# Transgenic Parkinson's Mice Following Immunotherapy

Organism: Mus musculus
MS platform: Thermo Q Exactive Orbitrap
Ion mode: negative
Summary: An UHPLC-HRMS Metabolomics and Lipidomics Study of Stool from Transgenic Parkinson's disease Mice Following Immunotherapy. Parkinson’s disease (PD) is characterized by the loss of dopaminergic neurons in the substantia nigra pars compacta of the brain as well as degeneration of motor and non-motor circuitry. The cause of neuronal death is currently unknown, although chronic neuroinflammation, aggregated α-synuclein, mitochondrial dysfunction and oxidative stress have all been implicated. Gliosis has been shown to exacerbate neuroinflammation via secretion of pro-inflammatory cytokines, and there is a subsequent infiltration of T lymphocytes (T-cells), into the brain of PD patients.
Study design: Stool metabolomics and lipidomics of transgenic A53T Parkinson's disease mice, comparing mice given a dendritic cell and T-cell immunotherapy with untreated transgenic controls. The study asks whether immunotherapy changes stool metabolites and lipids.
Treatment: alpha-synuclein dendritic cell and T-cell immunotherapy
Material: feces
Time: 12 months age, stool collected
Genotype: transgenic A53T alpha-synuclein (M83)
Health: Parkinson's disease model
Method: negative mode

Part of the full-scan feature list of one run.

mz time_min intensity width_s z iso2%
297.243 0.25 1.5e4 4 - -
461.828 0.25 1.5e4 3 - -
818.789 0.26 5.8e4 8 - -
1068.747 0.26 5.2e4 7 - -
1058.791 0.26 3.5e4 4 - -
600.812 0.26 3.3e4 5 - -
466.836 0.26 3.0e4 9 - -
916.800 0.26 2.9e4 8 - -
928.834 0.26 2.3e4 4 - -
384.914 0.26 2.1e4 7 - -
1120.689 0.26 2.1e4 2 - -
249.001 0.26 2.1e4 5 - -
814.805 0.26 2.0e4 2 - -
248.943 0.26 1.8e4 10 - -
1220.693 0.26 1.8e4 5 - -
523.869 0.26 1.7e4 3 - -
615.842 0.26 6.5e4 8 - -
596.818 0.26 4.7e4 6 - -
751.818 0.26 4.2e4 7 - -
1000.760 0.26 3.6e4 9 - -
718.855 0.26 3.3e4 7 - -
582.880 0.26 2.8e4 9 - -
670.836 0.26 2.2e4 2 - -
1006.777 0.26 2.1e4 6 - -
860.774 0.26 2.0e4 4 - -
795.802 0.26 1.8e4 4 - -
477.872 0.26 1.8e4 4 - -
572.852 0.26 1.7e4 5 - -
1052.774 0.26 1.7e4 5 - -
484.927 0.26 1.5e4 5 - -
658.789 0.27 5.5e4 9 - -
780.825 0.27 5.0e4 6 - -
634.890 0.27 4.2e4 7 - -
702.811 0.27 3.0e4 8 - -
854.757 0.27 2.6e4 7 - -
850.741 0.27 2.5e4 2 - -
478.873 0.27 1.4e4 9 - -
870.730 0.28 7.0e4 6 - -
832.768 0.28 6.9e4 5 - -
586.828 0.28 6.9e4 2 - -
656.812 0.28 5.8e4 9 - -
246.852 0.28 5.6e4 2 - -
528.759 0.28 4.9e4 2 - -
532.752 0.28 3.7e4 6 - -
816.795 0.28 3.6e4 4 - -
544.843 0.28 3.3e4 2 - -
736.752 0.28 3.0e4 3 - -
463.895 0.28 2.6e4 2 - -
952.770 0.28 2.4e4 8 - -
722.803 0.28 2.0e4 2 - -
413.851 0.28 6.7e4 1 - -
547.782 0.28 6.4e4 1 - -
584.805 0.28 6.4e4 2 - -
436.876 0.28 5.0e4 1 - -
250.847 0.28 3.9e4 2 - -
299.905 0.28 3.7e4 3 - -
384.956 0.28 3.0e4 9 - -
690.862 0.28 2.7e4 2 - -
480.927 0.28 2.7e4 8 - -
367.905 0.28 2.5e4 12 - -
546.909 0.28 2.4e4 6 - -
614.897 0.28 2.0e4 8 - -
327.921 0.28 1.8e4 3 - -
505.895 0.28 1.7e4 2 - -
471.763 0.29 7.0e4 1 - -
259.853 0.29 6.6e4 1 - -
337.832 0.29 6.6e4 1 - -
237.895 0.29 5.4e4 2 - -
255.861 0.29 5.4e4 1 - -
219.884 0.29 5.2e4 1 - -
502.964 0.29 5.0e4 2 - -
297.907 0.29 4.3e4 1 - -
592.226 0.29 4.3e4 3 - -
219.845 0.29 3.9e4 2 - -
375.885 0.29 3.7e4 1 - -
295.609 0.29 2.9e4 3 - -
221.842 0.29 2.9e4 2 - -
312.172 0.29 1.5e4 2 - -
220.171 0.29 4.3e4 2 - -
215.938 0.29 4.2e4 2 - -
524.978 0.29 3.1e4 3 - -
323.124 0.29 2.2e4 2 - -
326.972 0.30 7.0e4 2 - -
296.617 0.30 6.2e4 4 - -
275.869 0.30 2.7e4 2 - -
415.180 0.30 2.6e4 2 - -
572.327 0.30 2.2e4 2 - -
263.852 0.31 5.1e4 2 - -
346.115 0.31 4.8e4 4 - -
565.285 0.31 3.4e4 2 - -
380.174 0.31 3.2e4 2 - -
553.284 0.31 2.8e4 3 - -
301.826 0.31 2.7e4 2 - -
512.268 0.31 2.4e4 2 - -
243.062 0.31 6.7e4 3 - -
443.218 0.31 5.8e4 3 - -
441.239 0.31 5.2e4 4 - -
375.109 0.31 4.8e4 3 - -
413.200 0.31 4.2e4 3 - -
353.115 0.31 4.0e4 3 - -
649.287 0.31 3.0e4 2 - -
482.266 0.31 2.2e4 2 - -
439.187 0.31 2.1e4 2 - -
315.124 0.32 6.1e4 3 - -
333.171 0.32 5.8e4 4 - -
443.096 0.32 4.9e4 3 - -
287.150 0.32 4.6e4 4 - -
381.193 0.32 4.4e4 4 - -
409.189 0.32 4.0e4 4 - -
439.292 0.32 4.0e4 3 - -
529.284 0.32 3.9e4 5 - -
401.218 0.32 3.2e4 4 - -
218.103 0.32 3.0e4 3 - -
299.150 0.32 2.6e4 2 - -
421.137 0.32 2.5e4 3 - -
347.186 0.33 7.0e4 6 - -
515.212 0.33 6.9e4 3 - -
255.066 0.33 6.7e4 4 - -
341.197 0.33 6.6e4 4 - -
437.228 0.33 6.5e4 3 - -
239.129 0.33 6.3e4 4 - -
317.151 0.33 6.1e4 3 - -
399.164 0.33 6.0e4 3 - -
565.339 0.33 6.0e4 4 - -
527.268 0.33 6.0e4 5 - -
385.223 0.33 5.7e4 5 - -
363.182 0.33 5.6e4 3 - -
378.080 0.33 5.5e4 4 - -
375.185 0.33 5.2e4 4 - -
445.144 0.33 5.2e4 2 - -
323.086 0.33 5.2e4 3 - -
391.270 0.33 5.1e4 5 - -
389.219 0.33 5.1e4 5 - -
569.334 0.33 5.0e4 4 - -
301.072 0.33 4.9e4 4 - -
554.317 0.33 4.8e4 5 - -
513.196 0.33 4.6e4 3 - -
535.328 0.33 4.5e4 6 - -
346.054 0.33 4.5e4 2 - -
540.365 0.33 4.5e4 4 - -
416.129 0.33 4.5e4 1 - -
340.213 0.33 4.4e4 4 - -
248.041 0.33 4.4e4 2 - -
319.166 0.33 4.3e4 4 - -
551.268 0.33 4.3e4 3 - -
647.307 0.33 4.2e4 3 - -
533.312 0.33 4.1e4 5 - -
415.137 0.33 4.1e4 3 - -
541.303 0.33 4.1e4 3 - -
346.232 0.33 4.0e4 4 - -
337.120 0.33 4.0e4 4 - -
404.121 0.33 3.9e4 2 - -
524.136 0.33 3.9e4 3 - -
557.211 0.33 3.8e4 1 - -
282.171 0.33 3.7e4 3 - -
376.066 0.33 3.7e4 2 - -
334.055 0.33 3.6e4 3 - -
585.365 0.33 3.6e4 3 - -
447.141 0.33 3.6e4 2 - -
253.108 0.33 3.5e4 2 - -
555.318 0.33 3.4e4 3 - -
393.286 0.33 3.4e4 2 - -
264.125 0.33 3.4e4 3 - -
405.250 0.33 3.4e4 2 - -
229.156 0.33 3.3e4 2 - -
301.166 0.33 3.3e4 2 - -
257.139 0.33 3.1e4 3 - -
531.299 0.33 2.9e4 4 - -
277.155 0.33 2.8e4 2 - -
377.199 0.33 2.8e4 3 - -
323.234 0.33 2.7e4 1 - -
255.124 0.33 2.7e4 2 - -
379.177 0.33 2.7e4 2 - -
387.203 0.33 2.7e4 2 - -
484.929 0.33 6.5e4 3 - -
232.987 0.33 6.5e4 3 - -
351.182 0.33 6.2e4 4 - -
578.869 0.33 6.1e4 3 - -
243.124 0.33 5.9e4 4 - -
417.250 0.33 5.8e4 4 - -
607.313 0.33 5.5e4 4 - -
504.333 0.33 5.3e4 5 - -
241.109 0.33 5.1e4 4 - -
375.276 0.33 5.1e4 4 - -
581.333 0.33 4.9e4 4 - -
478.317 0.33 4.7e4 4 - -
538.322 0.33 4.7e4 5 - -
523.292 0.33 4.6e4 4 - -
444.891 0.33 4.6e4 2 - -
305.176 0.33 4.3e4 7 - -
310.202 0.33 4.3e4 4 - -
263.129 0.33 4.2e4 4 - -
479.190 0.33 4.2e4 4 - -
273.077 0.33 4.2e4 3 - -
493.281 0.33 4.2e4 4 - -
551.322 0.33 4.1e4 5 - -
391.179 0.33 4.1e4 3 - -
459.222 0.33 4.0e4 4 - -
283.061 0.33 3.9e4 4 - -
421.245 0.33 3.8e4 4 - -
453.150 0.33 3.8e4 3 - -
529.338 0.33 3.8e4 3 - -
524.232 0.33 3.7e4 6 - -
425.254 0.33 3.7e4 4 - -
315.182 0.33 3.6e4 4 - -
517.317 0.33 3.6e4 6 - -
357.192 0.33 3.5e4 4 - -
403.234 0.33 3.5e4 5 - -
264.087 0.33 3.5e4 3 - -
339.200 0.33 3.4e4 5 - -
415.234 0.33 3.4e4 3 - -
635.272 0.33 3.2e4 2 - -
261.113 0.33 3.1e4 3 - -
595.313 0.33 3.0e4 3 - -
377.291 0.33 2.9e4 3 - -
381.229 0.33 2.8e4 3 - -
388.208 0.33 2.3e4 3 - -
317.176 0.34 6.8e4 5 - -
551.358 0.34 6.1e4 5 - -
255.135 0.34 5.9e4 5 - -
257.082 0.34 5.6e4 4 - -
634.890 0.34 5.6e4 3 - -
567.353 0.34 5.4e4 5 - -
620.904 0.34 4.8e4 3 - -
507.296 0.34 4.6e4 5 - -
363.145 0.34 4.5e4 4 - -
431.229 0.34 4.0e4 4 - -
563.324 0.34 3.9e4 4 - -
329.067 0.34 3.8e4 3 - -
257.151 0.34 3.6e4 3 - -
508.141 0.34 3.6e4 3 - -
537.308 0.34 3.5e4 4 - -
404.273 0.34 3.3e4 4 - -
397.223 0.34 3.2e4 3 - -
282.114 0.34 3.0e4 3 - -
305.151 0.34 2.9e4 3 - -
372.213 0.34 2.8e4 3 - -
228.160 0.34 2.6e4 6 - -
245.140 0.34 2.5e4 3 - -
211.098 0.34 6.8e4 4 - -
426.923 0.34 6.7e4 2 - -
579.317 0.34 6.4e4 4 - -
549.343 0.34 5.9e4 5 - -
281.140 0.34 5.7e4 4 - -
423.297 0.34 4.8e4 4 - -
481.317 0.34 4.7e4 4 - -
523.327 0.34 4.7e4 4 - -
241.145 0.34 4.5e4 4 - -
347.150 0.34 4.3e4 4 - -
521.257 0.34 3.9e4 3 - -
248.129 0.34 3.8e4 4 - -
651.872 0.34 3.8e4 1 - -
401.255 0.34 3.6e4 5 - -
395.208 0.34 3.5e4 3 - -
479.301 0.34 3.5e4 5 - -
201.113 0.34 3.3e4 3 - -
472.191 0.34 3.2e4 3 - -
553.302 0.34 3.2e4 3 - -
621.328 0.34 3.0e4 6 - -
298.957 0.34 3.0e4 8 - -
563.259 0.34 2.9e4 5 - -
277.123 0.34 2.7e4 3 - -
527.323 0.35 6.8e4 5 - -
531.242 0.35 6.6e4 4 - -
553.338 0.35 6.3e4 6 - -
631.294 0.35 5.8e4 4 - -
507.278 0.35 5.6e4 4 - -
351.218 0.35 5.3e4 5 - -
543.318 0.35 4.3e4 4 - -
516.217 0.35 4.0e4 4 - -
547.238 0.35 3.9e4 4 - -
289.166 0.35 3.8e4 4 - -
672.859 0.35 3.8e4 2 - -
313.166 0.35 3.7e4 6 - -
569.370 0.35 3.6e4 4 - -
361.180 0.35 3.6e4 3 - -
649.361 0.35 3.6e4 5 - -
463.255 0.35 2.8e4 2 - -
521.311 0.35 2.8e4 6 - -
384.250 0.35 2.8e4 4 - -
479.282 0.36 6.9e4 4 - -
349.202 0.36 6.5e4 6 - -
456.196 0.36 6.3e4 4 - -
325.202 0.36 5.9e4 7 - -
498.244 0.36 5.2e4 3 - -
471.258 0.36 5.1e4 3 - -
484.227 0.36 4.7e4 4 - -
461.291 0.36 4.6e4 4 - -
357.264 0.36 4.1e4 7 - -
519.333 0.36 3.8e4 5 - -
537.343 0.36 3.8e4 6 - -
497.349 0.36 3.6e4 5 - -
285.182 0.36 3.5e4 3 - -
457.206 0.36 3.5e4 3 - -
581.280 0.36 3.2e4 3 - -
470.212 0.36 3.0e4 3 - -
553.374 0.36 2.9e4 4 - -
385.159 0.36 2.8e4 1 - -
472.227 0.36 6.4e4 2 - -
454.255 0.36 6.4e4 5 - -
543.255 0.36 6.3e4 6 - -
837.549 0.36 5.8e4 5 1 -
443.256 0.36 5.2e4 5 - -
473.275 0.36 5.0e4 4 - -
301.202 0.36 4.6e4 5 - -
513.252 0.36 4.5e4 4 - -
453.176 0.36 4.4e4 5 - -
501.322 0.36 3.3e4 6 - -
400.245 0.36 3.3e4 3 - -
525.342 0.36 3.2e4 4 - -
497.259 0.36 3.1e4 3 - -
545.222 0.36 3.1e4 3 - -
518.349 0.36 3.0e4 6 - -
215.129 0.36 2.9e4 4 - -
438.210 0.36 2.5e4 3 - -
498.289 0.37 6.0e4 5 - -
514.238 0.37 5.1e4 4 - -
445.243 0.37 4.2e4 6 - -
621.198 0.37 3.7e4 6 - -
262.144 0.37 3.6e4 4 - -
489.322 0.37 3.6e4 6 - -
353.234 0.37 3.5e4 6 - -
567.317 0.37 3.3e4 4 - -
536.267 0.37 3.2e4 3 - -
450.259 0.37 3.2e4 5 - -
473.251 0.37 5.2e4 7 - -
368.218 0.37 3.5e4 6 - -
341.898 0.38 6.4e4 2 - -
326.972 0.38 6.3e4 3 - -
629.370 0.38 4.7e4 4 - -
355.249 0.38 4.5e4 5 - -
221.800 0.38 4.2e4 7 - -
457.296 0.38 3.6e4 4 - -
225.796 0.38 3.3e4 7 - -
535.363 0.38 3.2e4 7 - -
361.203 0.38 2.8e4 3 - -
313.063 0.38 2.3e4 1 - -
307.191 0.38 2.2e4 3 - -
551.194 0.38 2.2e4 4 - -
275.906 0.39 6.6e4 2 - -
223.798 0.39 5.4e4 6 - -
454.262 0.39 4.7e4 3 - -
327.921 0.39 4.2e4 3 - -
463.895 0.39 3.9e4 8 - -
242.852 0.39 2.9e4 3 - -
447.919 0.39 2.4e4 2 - -
605.226 0.39 2.2e4 2 - -
561.305 0.39 1.9e4 2 - -
547.263 0.40 5.1e4 5 - -
522.277 0.40 4.9e4 6 - -
489.297 0.40 3.3e4 4 - -
255.160 0.40 3.1e4 7 - -
285.207 0.40 2.9e4 9 - -
335.223 0.40 2.4e4 4 - -
453.031 0.40 2.3e4 3 - -
295.155 0.40 3.7e4 6 - -
503.337 0.40 3.5e4 7 - -
443.227 0.40 3.2e4 4 - -
491.338 0.40 2.9e4 4 - -
505.048 0.40 2.3e4 1 - -
689.185 0.41 5.4e4 5 - -
517.253 0.41 4.9e4 4 - -
799.572 0.41 4.7e4 5 - -
651.411 0.41 3.0e4 6 - -
633.448 0.41 2.2e4 5 - -
552.331 0.41 2.0e4 3 - -
253.144 0.41 5.8e4 8 - -
248.997 0.41 4.7e4 3 - -
533.246 0.41 4.0e4 4 - -
248.939 0.41 3.8e4 4 - -
362.090 0.41 3.3e4 4 - -
393.265 0.41 3.3e4 4 - -
248.097 0.41 2.6e4 3 - -
550.283 0.41 2.4e4 3 - -
505.302 0.42 7.0e4 5 - -
491.301 0.42 4.2e4 6 - -
538.242 0.42 2.9e4 5 - -
537.886 0.42 2.6e4 2 - -
292.163 0.42 2.4e4 4 - -
580.327 0.42 2.0e4 3 - -
291.901 0.42 2.0e4 7 - -
782.532 0.42 1.8e4 2 - -
605.888 0.43 5.9e4 7 - -
271.016 0.43 3.7e4 21 - -
825.159 0.43 3.3e4 4 - -
444.890 0.43 2.0e4 3 - -
248.922 0.43 6.9e4 3 - -
267.160 0.43 3.1e4 11 - -
800.576 0.43 2.9e4 3 - -
209.154 0.43 2.7e4 5 - -
538.881 0.43 1.9e4 4 - -
511.291 0.43 1.8e4 3 - -
248.887 0.44 4.2e4 11 - -
961.135 0.44 3.5e4 3 - -
433.259 0.44 3.5e4 7 - -
449.292 0.44 3.4e4 7 - -
426.923 0.44 3.1e4 13 - -
533.348 0.44 2.5e4 6 - -
384.902 0.44 2.5e4 18 - -
504.936 0.45 5.7e4 7 - -
